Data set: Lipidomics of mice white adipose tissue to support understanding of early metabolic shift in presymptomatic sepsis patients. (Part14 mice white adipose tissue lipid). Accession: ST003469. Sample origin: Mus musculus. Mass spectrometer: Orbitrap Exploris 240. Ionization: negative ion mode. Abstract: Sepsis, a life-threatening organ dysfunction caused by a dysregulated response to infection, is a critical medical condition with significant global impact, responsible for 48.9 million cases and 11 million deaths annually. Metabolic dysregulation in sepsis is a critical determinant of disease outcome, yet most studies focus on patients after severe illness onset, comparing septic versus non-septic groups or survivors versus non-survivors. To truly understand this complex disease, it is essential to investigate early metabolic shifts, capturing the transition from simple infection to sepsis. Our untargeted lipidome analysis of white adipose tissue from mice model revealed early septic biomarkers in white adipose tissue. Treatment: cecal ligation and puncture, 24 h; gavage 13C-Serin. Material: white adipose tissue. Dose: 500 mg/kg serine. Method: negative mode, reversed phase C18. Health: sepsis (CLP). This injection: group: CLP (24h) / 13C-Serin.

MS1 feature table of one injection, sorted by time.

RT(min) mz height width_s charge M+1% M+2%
8.18 887.565 2.3e5 7 - - -
8.18 1109.109 2.0e5 11 - - -
8.18 976.131 1.9e5 12 1 81 67
8.18 1085.131 1.6e5 14 - - -
8.18 320.886 1.3e5 19 - - -
8.18 957.073 1.2e5 6 - - -
8.18 321.904 1.1e5 17 - - -
8.19 967.102 1.9e5 14 - - -
8.21 920.082 1.6e5 8 - - -
8.21 201.071 1.5e5 14 - - -
8.21 982.088 1.3e5 6 1 86 -
8.21 876.158 1.2e5 12 - - -
8.21 862.184 1.1e5 8 - - -
8.22 958.054 2.1e5 7 - - -
8.22 933.579 1.8e5 8 1 45 -
8.22 995.548 1.8e5 9 1 52 -
8.22 908.149 1.5e5 5 - - -
8.22 849.559 1.3e5 6 - - -
8.22 888.569 1.1e5 6 - - -
8.22 819.176 1.1e5 8 - - -
8.23 815.178 5.7e5 8 - - -
8.23 865.591 5.4e5 8 1 51 18
8.23 816.178 5.1e5 7 - - -
8.23 927.562 2.7e5 10 2 75 -
8.23 960.051 2.7e5 8 1 65 -
8.23 892.172 1.9e5 10 - - -
8.23 773.533 1.7e5 7 - - -
8.23 653.088 1.5e5 8 - - -
8.23 736.550 1.3e5 7 - - -
8.23 848.544 1.0e5 5 - - -
8.24 930.112 2.5e5 7 1 69 -
8.24 859.185 1.9e5 8 - - -
8.24 921.083 1.5e5 7 - - -
8.24 655.088 1.1e5 5 - - -
8.24 1063.537 1.1e5 5 - - -
8.25 796.598 4.3e5 8 - - -
8.25 959.058 2.2e5 8 - - -
8.25 893.169 1.9e5 8 - - -
8.25 860.186 1.9e5 9 - - -
8.25 787.575 1.8e5 9 1 52 55
